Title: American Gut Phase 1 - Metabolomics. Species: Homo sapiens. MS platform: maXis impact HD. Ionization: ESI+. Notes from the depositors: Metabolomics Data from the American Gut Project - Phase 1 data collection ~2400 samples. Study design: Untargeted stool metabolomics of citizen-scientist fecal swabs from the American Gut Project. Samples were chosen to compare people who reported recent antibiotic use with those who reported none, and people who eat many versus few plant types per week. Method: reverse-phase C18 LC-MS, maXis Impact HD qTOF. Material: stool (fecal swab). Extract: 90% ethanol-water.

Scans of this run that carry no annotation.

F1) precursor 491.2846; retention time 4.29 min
491.2845:999 315.1481:117 489.3385:114 430.3324:110 473.2170:90 303.1816:79 448.7069:68 121.0682:67 475.3687:65 431.3419:62

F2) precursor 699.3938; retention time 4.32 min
407.2182:999 408.2188:222 264.1208:218 389.2096:185 210.1189:134 303.1792:130 282.1382:115 347.1985:109 696.4320:107 430.2192:99

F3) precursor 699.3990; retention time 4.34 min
407.2184:999 282.1364:298 210.1132:148 175.0977:144 256.0956:115 543.2986:102 347.2018:99 264.1208:91 377.1482:88 192.1013:86

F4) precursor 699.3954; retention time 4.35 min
407.2167:999 282.1312:517 379.2193:162 264.1257:155 408.2159:149 192.0999:120 254.1391:111 158.0689:109 210.1176:109 149.0031:102

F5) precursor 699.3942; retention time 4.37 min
407.2188:999 282.1338:326 379.2256:280 408.2239:179 345.1949:174 192.1077:144 697.4231:120 264.1240:98 221.1440:96 265.1284:90

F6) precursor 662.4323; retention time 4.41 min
662.4365:999 143.1069:871 645.4115:463 221.1405:147 643.1079:144 660.3411:144 298.1647:135 382.1498:119 346.0494:113 398.7273:113

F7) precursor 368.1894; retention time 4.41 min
368.1922:999 307.1526:234 309.1736:177 165.1265:170 322.1597:128 132.0136:113 308.1650:92 267.1392:89 187.1263:58 91.0564:57

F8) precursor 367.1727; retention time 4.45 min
367.1766:999 308.1712:126 307.1543:122 365.1914:109 143.1068:94 339.2200:82 97.0306:80 139.0791:70 259.1572:70 247.1276:69

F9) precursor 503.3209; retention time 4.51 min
503.3224:999 501.2732:261 89.0640:170 210.9654:122 201.1649:119 119.0868:116 396.9886:116 234.1883:113 243.1531:113 328.1589:107

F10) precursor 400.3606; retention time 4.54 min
400.3584:999 398.3448:141 248.1453:20 123.0834:16 231.8263:15 379.2603:15 259.0546:14 300.0356:13 139.0178:12 295.9606:12

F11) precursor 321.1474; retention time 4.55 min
321.1463:999 310.9086:107 293.6814:100 304.1791:81 305.1439:79 262.1565:76 261.0659:74 318.9962:74 80.9501:72 245.1899:72

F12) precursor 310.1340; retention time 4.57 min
131.0872:999 310.1301:977 156.0655:956 188.1268:869 281.1591:825 180.0964:803 169.1496:738 109.0646:651 142.0356:630 129.0688:608

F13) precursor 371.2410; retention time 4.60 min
371.2419:999 237.1505:178 369.1895:133 369.2273:115 363.6927:95 251.1325:86 309.2248:83 337.1115:79 159.1244:77 329.1979:72

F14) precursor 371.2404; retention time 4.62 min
371.2405:999 369.1883:220 348.9941:168 237.1550:165 134.0331:145 159.1150:145 319.7158:133 309.1708:129 313.1718:113 130.0800:107

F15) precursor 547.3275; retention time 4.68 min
422.2439:999 547.3309:868 255.1515:359 423.2525:232 256.1482:150 333.1779:103 460.6807:103 362.2242:99 424.2679:99 245.1528:90

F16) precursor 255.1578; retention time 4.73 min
255.1582:999 239.1522:122 245.1067:61 133.1078:58 163.0708:55 239.1058:55 219.1378:52 129.0736:47 178.0461:47 199.0930:40

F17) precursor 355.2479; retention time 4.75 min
355.2486:999 78.0097:69 353.1887:61 312.7716:60 326.1281:60 83.0082:56 153.0908:56 270.0482:56 337.1774:56 109.0643:54

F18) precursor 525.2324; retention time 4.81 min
525.2341:999 405.1903:256 465.2040:201 203.1472:102 145.1037:75 345.1650:73 146.1087:72 407.2463:72 466.2138:70 454.1744:69

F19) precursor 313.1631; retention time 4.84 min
313.1641:999 209.1151:134 290.2238:88 277.9268:86 240.0668:82 135.1152:78 209.1390:76 123.0779:71 195.0148:71 123.1141:67

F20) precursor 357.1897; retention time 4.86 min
357.1881:999 355.2521:127 259.8631:54 330.1716:38 197.1376:37 178.1219:36 169.0685:35 175.1491:35 223.1496:32 300.2094:31

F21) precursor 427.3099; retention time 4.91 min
171.1391:999 172.1422:120 409.2787:98 410.2853:38 427.3042:27 89.0612:25 133.0865:21

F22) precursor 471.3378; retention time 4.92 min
171.1392:999 453.3066:160 172.1424:109 454.3109:41 471.3377:40 469.2064:39 133.0861:29 89.0603:27

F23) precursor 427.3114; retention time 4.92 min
171.1393:999 409.2798:146 172.1411:110 410.2867:32 89.0595:23

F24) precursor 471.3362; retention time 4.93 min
171.1390:999 453.3060:191 172.1432:104 454.3085:73 133.0878:37 471.3405:34 89.0602:30 469.2054:26 177.1124:22

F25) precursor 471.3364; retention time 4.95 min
171.1393:999 453.3048:152 172.1432:94 454.3124:42 89.0610:39 471.3361:29 133.0869:25

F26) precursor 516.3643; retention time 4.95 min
171.1393:999 514.3599:251 497.3331:191 172.1424:114 498.3358:48 133.0867:44 89.0603:39 177.1143:27

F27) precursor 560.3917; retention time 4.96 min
171.1392:999 558.3856:394 541.3585:199 172.1429:102 542.3638:54 133.0872:48 89.0605:37 560.3896:28 177.1144:20

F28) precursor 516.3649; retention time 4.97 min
171.1394:999 514.3606:265 497.3343:212 172.1427:107 498.3359:59 133.0870:46 89.0602:36

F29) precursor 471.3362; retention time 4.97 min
171.1395:999 453.3054:131 172.1422:125 454.3091:69 89.0601:40 469.2023:36 471.3341:29 133.0844:24

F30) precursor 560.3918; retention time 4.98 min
171.1393:999 558.3862:414 541.3591:188 172.1434:112 133.0868:54 542.3621:50 89.0603:48 560.3918:28 177.1136:26

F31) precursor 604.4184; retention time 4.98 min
171.1392:999 602.4116:569 585.3842:182 172.1425:112 133.0873:62 89.0606:58 586.3893:49 604.4163:41 177.1130:29

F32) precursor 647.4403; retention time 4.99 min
171.1393:999 647.4415:277 629.4125:195 172.1441:83 133.0864:79 89.0606:77 630.4130:61 177.1129:27

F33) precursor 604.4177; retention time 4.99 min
171.1391:999 602.4104:483 585.3840:160 172.1426:116 133.0874:67 89.0605:66 604.4189:47 586.3871:43

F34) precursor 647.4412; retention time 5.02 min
171.1395:999 647.4397:142 172.1432:113 629.4086:95 133.0863:56 89.0613:47 630.4175:39 177.1145:28

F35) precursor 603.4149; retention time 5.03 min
171.1394:999 585.3858:190 603.4139:186 172.1431:117 89.0602:76 133.0869:67 586.3810:44 303.2177:22 177.1132:21 463.2551:21

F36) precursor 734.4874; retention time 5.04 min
171.1392:999 734.4880:715 172.1430:143 89.0605:101 133.0867:89 717.4647:69 177.1152:32 718.4734:30

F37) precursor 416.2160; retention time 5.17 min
119.0864:999 120.0906:177 135.0823:105 133.0650:43 391.1439:40 277.0058:31 409.1636:26 121.0944:23 147.0666:22 129.0524:21

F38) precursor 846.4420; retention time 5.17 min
415.2120:999 119.0866:885 437.1957:579 432.2373:498 416.2139:385 135.0815:235 281.1409:147 433.2418:142 120.0893:78 438.1954:78

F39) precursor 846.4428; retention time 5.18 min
415.2132:999 119.0867:567 437.1963:415 432.2401:306 135.0806:247 416.2194:198 281.1371:155 433.2417:122 282.1454:60 438.1974:51

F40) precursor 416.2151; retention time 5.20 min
119.0864:999 135.0815:127 120.0903:122 136.0833:28 416.2186:25

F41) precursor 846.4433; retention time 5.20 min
415.2118:999 119.0857:624 437.1900:314 416.2171:303 135.0830:290 281.1396:268 432.2400:255 433.2418:148 120.0913:59 843.4545:44

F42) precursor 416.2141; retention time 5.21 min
119.0864:999 135.0812:135 120.0908:131 136.0831:36 133.0661:30 117.0719:29 416.2130:28 391.1551:25 107.0895:21 121.1015:20

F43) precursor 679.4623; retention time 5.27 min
679.4609:999 405.1480:65 145.0104:54 405.1815:50 677.2936:49 677.4047:47 357.1424:43 677.5190:43 369.1389:42 498.3972:41

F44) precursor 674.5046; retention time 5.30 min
674.5139:999 117.0917:436 233.1712:406 359.1459:350 672.4476:294 657.2850:264 657.4874:243 214.1812:238 672.7792:233 671.3334:228

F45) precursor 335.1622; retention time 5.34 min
335.1627:999 277.1446:265 137.1394:114 318.1166:100 161.1319:97 103.0743:94 229.1061:94 97.1030:91 331.3681:85 168.0976:83

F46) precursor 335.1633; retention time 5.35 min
335.1653:999 137.1349:154 305.1628:140 333.2059:118 262.2759:83 180.9990:81 151.0694:78 119.9602:70 151.1096:70 308.8961:70

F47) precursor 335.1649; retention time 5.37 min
335.1634:999 141.0689:98 333.2125:98 285.1336:95 121.0996:92 125.0169:92 169.1964:89 239.2103:89 133.0846:83 149.0604:80

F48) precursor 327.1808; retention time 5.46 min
327.1824:999 267.1949:136 299.1593:91 325.1810:91 282.2899:89 97.1005:86 133.1076:86 199.0462:86 207.1824:83 79.0036:81

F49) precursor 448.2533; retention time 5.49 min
448.2487:999 419.1811:679 444.1484:353 277.0114:237 133.1015:212 426.1508:212 178.9809:209 383.1544:206 442.1901:203 423.1737:191

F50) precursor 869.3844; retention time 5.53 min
869.3815:999 809.3433:147 307.2091:127 689.3054:125 367.2300:111 548.7693:89 569.2574:87 175.1500:81 750.3378:79 764.7277:76

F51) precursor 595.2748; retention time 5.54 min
595.2758:999 535.2559:248 415.2164:148 475.2314:92 592.3253:79 121.1027:77 536.2564:77 257.2603:76 355.1924:69 477.2464:66

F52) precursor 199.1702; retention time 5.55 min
199.1719:999 155.1423:77 114.9699:74 116.1100:74 110.1342:72 144.1441:67 176.0155:61 181.1025:59

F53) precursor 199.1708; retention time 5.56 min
199.1712:999 128.9506:63 158.9951:55 95.0849:42 155.1328:38 145.0603:35 102.0905:34 183.1479:34 81.0716:32 126.9548:32

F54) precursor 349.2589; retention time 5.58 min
199.1703:999 271.1892:161 151.1482:147 200.1746:109 95.0872:108 81.0694:40 211.1705:38 212.1754:28 272.1856:25 199.1276:22

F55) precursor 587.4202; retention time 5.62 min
199.1705:999 569.3898:192 587.4199:147 200.1741:136 570.3924:63 133.0862:50 89.0607:39 584.2756:25 177.1133:23

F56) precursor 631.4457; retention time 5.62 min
199.1707:999 631.4440:139 200.1746:125 613.4164:99 89.0606:67 133.0878:65 614.4212:39 177.1125:21

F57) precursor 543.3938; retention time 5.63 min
199.1706:999 525.3642:205 200.1741:114 543.3931:93 526.3684:50 133.0863:41 89.0612:31 177.1135:20

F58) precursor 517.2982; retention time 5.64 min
517.2997:999 199.1722:46 459.2932:34 460.3037:25 259.2085:19 514.3460:17 515.3379:16 336.1550:15 200.1556:15 201.1780:15

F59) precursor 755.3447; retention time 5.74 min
755.3478:999 753.3696:612 695.3348:269 693.3408:148 696.3293:126 453.2683:88 211.1382:80 635.3098:73 636.3143:72 185.1382:66

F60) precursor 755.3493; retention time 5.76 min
755.3466:999 753.3673:861 693.3465:326 513.2874:155 695.3317:147 575.2902:139 313.2182:137 453.2657:132 696.3339:123 635.2986:101

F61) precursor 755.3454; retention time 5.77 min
753.3662:999 755.3469:810 635.3126:223 693.3465:203 145.1032:118 695.3134:111 575.2784:98 573.3021:92 515.2559:91 696.3229:84

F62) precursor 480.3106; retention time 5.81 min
480.3159:999 325.2541:305 371.2563:241 147.1179:237 110.0618:171 211.1500:144 353.2428:115 148.1226:96 121.1049:94 133.0893:91

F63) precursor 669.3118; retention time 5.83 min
667.3303:999 669.3163:582 549.2604:177 550.2648:162 609.2964:132 607.3099:128 221.1349:115 610.2883:108 667.4888:96 227.1821:90

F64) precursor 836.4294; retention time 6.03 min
279.2097:999 339.2351:852 781.3609:805 759.3910:547 836.4357:529 195.1143:455 661.3161:409 738.5095:363 721.3338:360 782.3704:310

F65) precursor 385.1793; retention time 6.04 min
385.1788:999 136.1230:102 327.1897:102 171.1190:96 107.0849:85 383.2603:85 121.1015:82 137.0976:82 119.0847:80 121.0284:80

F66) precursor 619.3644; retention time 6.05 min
619.3663:999 540.0081:884 393.9723:439 475.9934:351 558.0147:325 245.9384:309 287.9485:270 247.9341:239 455.9887:235 311.9474:224

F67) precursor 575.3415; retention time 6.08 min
575.3408:999 133.0868:141 89.0623:123 177.1104:58 573.3585:58 165.0923:57 155.1004:51 265.1602:48 333.2237:43 187.1488:41

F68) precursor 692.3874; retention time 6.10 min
133.0868:999 177.1143:798 615.3374:769 89.0604:608 255.2122:558 692.3892:534 689.4384:532 616.3381:439 315.2310:414 375.2562:390

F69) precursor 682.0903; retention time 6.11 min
682.0832:999 680.4264:669 177.1136:656 89.0615:633 133.0872:546 680.1013:512 291.2314:266 674.7521:246 676.4075:230 232.1321:183

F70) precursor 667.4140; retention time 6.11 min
133.0863:999 89.0608:886 177.1145:588 665.7489:459 667.4125:459 210.1154:314 247.2079:304 665.4208:300 144.0791:257 232.1288:198

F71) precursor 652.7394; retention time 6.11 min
652.7341:999 133.0882:856 651.0775:472 89.0607:459 177.1157:408 291.2361:399 650.7472:329 166.0911:323 247.2088:288 121.0640:245

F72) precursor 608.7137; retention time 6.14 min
133.0872:999 89.0606:689 177.1137:594 608.7078:560 85.1020:311 607.0558:301 166.0913:267 291.2338:257 221.1394:253 601.0461:214

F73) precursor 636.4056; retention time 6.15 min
133.0873:999 89.0609:650 636.4081:489 633.3807:340 177.1135:300 121.0663:284 87.0451:253 165.0920:247 221.1386:244 451.2298:236

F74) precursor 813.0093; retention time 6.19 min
813.0105:999 227.2017:554 810.5334:473 811.0369:450 133.0870:422 89.0605:312 177.1130:204 247.2076:152 291.2336:147 265.1655:102

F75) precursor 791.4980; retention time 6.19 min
227.2017:999 791.4991:352 133.0873:350 89.0609:233 789.0228:216 788.5192:210 247.2080:145 177.1134:126 228.2050:101 789.5267:90

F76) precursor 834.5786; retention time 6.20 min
834.5777:999 227.2020:968 228.2050:130 133.0873:119 832.5468:98 89.0606:94 833.0507:77 817.5513:72 177.1134:50 818.5575:23

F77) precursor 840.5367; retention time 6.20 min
840.5371:999 837.4996:98 838.0054:87 838.5056:41 227.2020:32 836.5839:31 639.3580:29 228.2016:22 837.5898:21 89.0611:16

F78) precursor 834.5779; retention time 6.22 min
227.2021:999 834.5781:500 228.2050:173 133.0866:92 89.0607:77 177.1132:46 817.5526:30 833.0521:21

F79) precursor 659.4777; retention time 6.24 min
227.2020:999 659.4780:194 228.2055:158 641.4478:120 133.0869:80 89.0607:64 642.4510:42 177.1139:36

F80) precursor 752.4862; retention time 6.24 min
752.4857:999 749.4475:34 749.9521:30 551.3054:27 228.2051:25 227.2019:22 750.4551:20 133.0865:18 89.0607:14

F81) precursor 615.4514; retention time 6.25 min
227.2019:999 228.2054:154 615.4515:129 597.4218:106 133.0865:49 89.0608:49 598.4255:46 177.1132:24

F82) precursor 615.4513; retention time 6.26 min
227.2020:999 597.4211:192 615.4513:191 228.2052:164 598.4259:65 133.0867:55 89.0608:46 177.1129:33

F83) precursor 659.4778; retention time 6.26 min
227.2019:999 659.4769:180 228.2054:154 641.4473:110 133.0873:71 89.0606:57 642.4520:41 177.1132:30

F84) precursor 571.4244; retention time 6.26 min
227.2018:999 553.3950:168 228.2055:163 571.4255:106 554.3989:55 133.0868:49 89.0605:34 177.1131:24

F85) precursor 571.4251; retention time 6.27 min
227.2021:999 553.3956:218 228.2055:157 571.4255:135 554.3986:71 133.0870:47 89.0603:46 177.1137:31

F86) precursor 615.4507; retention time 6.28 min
227.2020:999 228.2055:159 615.4523:152 597.4214:143 598.4247:52 89.0609:50 133.0872:49 177.1138:25

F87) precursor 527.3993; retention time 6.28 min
227.2019:999 509.3687:175 228.2055:155 527.4000:48 510.3739:46 89.0610:37 133.0876:32

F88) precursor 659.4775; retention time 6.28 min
227.2021:999 659.4775:178 228.2060:159 641.4485:121 133.0872:65 89.0607:53 642.4510:40 177.1133:24

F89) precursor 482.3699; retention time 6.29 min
227.2016:999 228.2051:154 465.3430:144 482.3698:77 466.3461:37 133.0870:27 89.0603:21

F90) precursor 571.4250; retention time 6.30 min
227.2018:999 228.2049:157 553.3953:148 571.4243:97 554.3992:45 133.0869:42 89.0606:37

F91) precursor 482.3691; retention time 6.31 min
227.2017:999 228.2054:161 465.3423:145 482.3706:80 466.3462:26 133.0863:25

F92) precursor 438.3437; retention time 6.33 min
227.2020:999 228.2053:151 421.3170:121 438.3435:35 422.3195:27 133.0869:21

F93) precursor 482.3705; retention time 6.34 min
227.2026:999 465.3439:170 228.2059:140 482.3686:91 466.3463:33

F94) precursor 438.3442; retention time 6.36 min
227.2022:999 228.2047:176 421.3152:113 438.3434:47 229.2066:29 133.0876:23 422.3232:21

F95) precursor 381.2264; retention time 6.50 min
381.2281:999 179.1807:146 321.2030:126 109.1022:105 379.2503:80 319.2205:75 345.2348:69 180.1866:57 363.3008:56 281.2567:49

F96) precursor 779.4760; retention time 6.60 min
779.4776:999 777.4979:214 775.5333:119 228.2077:87 776.4769:83 227.2028:81 775.4848:69 89.0597:64 325.2721:42 166.0894:38

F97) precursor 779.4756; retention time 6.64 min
779.4756:999 227.2014:123 775.5197:122 777.5057:94 775.4808:93 776.4852:57 228.2069:55 723.3979:42 121.1037:39 177.1145:35

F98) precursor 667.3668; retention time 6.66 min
667.3674:999 227.2014:613 607.3454:272 547.3228:205 665.3913:203 325.2766:151 228.2044:105 133.0870:69 608.3454:61 664.4331:54

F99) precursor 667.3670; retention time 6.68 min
667.3680:999 227.2021:679 665.3862:221 607.3541:219 547.3246:153 487.3077:128 228.2027:85 664.3756:78 325.2780:71 427.2803:71

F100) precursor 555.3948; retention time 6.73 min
227.2012:999 555.3911:194 553.2951:159 228.2052:158 255.2316:118 553.3655:50 509.3651:50 133.0870:36 256.2347:34 552.8634:29

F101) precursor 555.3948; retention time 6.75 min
227.2021:999 228.2048:197 555.3886:156 255.2333:92 553.3018:57 256.2333:42 229.2064:26 537.3687:23

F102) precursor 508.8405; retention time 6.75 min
227.2021:999 255.2336:771 228.2039:206 507.2914:155 133.0868:150 89.0599:148 256.2376:136 177.1128:95 508.8372:80 166.0915:54

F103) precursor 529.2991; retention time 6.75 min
529.2980:999 255.2323:534 457.2814:141 526.3281:76 256.2388:64 133.0880:61 509.4027:61 257.2315:45 265.1500:42 327.2058:42

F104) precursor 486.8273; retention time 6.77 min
255.2329:999 485.2724:332 256.2374:138 413.2496:125 89.0620:95 177.1140:91 133.0882:90 211.2095:75 478.3132:65 144.0750:52

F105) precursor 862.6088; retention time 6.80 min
255.2328:999 862.6087:513 256.2366:208 133.0871:85 89.0606:74 177.1140:43 845.5858:33 299.2624:21

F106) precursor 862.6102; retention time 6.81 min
255.2336:999 862.6087:517 256.2365:192 89.0606:82 133.0865:79 177.1140:36 845.5884:35 257.2383:23

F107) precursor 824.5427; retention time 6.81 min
824.5433:999 255.2343:33 256.2376:30 820.5891:23 595.3262:17 821.5908:17

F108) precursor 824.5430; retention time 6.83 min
824.5423:999 255.2339:33 256.2370:31 820.5930:27 257.2402:20 595.3291:19 821.5950:17

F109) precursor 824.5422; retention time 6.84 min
824.5429:999 820.5903:40 255.2355:27 256.2360:21 821.5880:17 595.3312:17 257.2395:12

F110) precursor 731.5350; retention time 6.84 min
255.2337:999 256.2368:173 731.5361:173 133.0871:68 713.5065:64 89.0607:57 177.1140:23

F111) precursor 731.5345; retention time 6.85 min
255.2332:999 731.5344:348 256.2370:180 713.5046:111 133.0869:65 89.0607:47 714.5061:40 177.1133:22

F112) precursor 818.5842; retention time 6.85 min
255.2333:999 818.5847:485 256.2368:168 89.0605:78 133.0878:75 177.1131:40 801.5620:39

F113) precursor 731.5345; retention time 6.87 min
255.2330:999 731.5337:199 256.2368:169 133.0872:69 713.5046:68 89.0601:48 714.5066:29 177.1140:23

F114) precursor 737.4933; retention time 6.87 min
735.4870:999 737.4938:107

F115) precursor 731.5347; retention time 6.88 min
255.2331:999 256.2370:181 731.5353:163 133.0872:64 89.0609:59 713.5025:46 257.2393:21 177.1132:21 507.2764:20

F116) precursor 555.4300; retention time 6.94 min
255.2330:999 537.4011:245 256.2360:165 555.4290:104 538.4030:88 133.0867:35 89.0602:23 177.1139:20

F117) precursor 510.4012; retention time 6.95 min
255.2333:999 493.3755:207 256.2372:174 510.4010:137 494.3783:58

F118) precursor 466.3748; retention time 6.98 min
255.2330:999 256.2367:167 449.3491:117 466.3715:40 450.3526:38
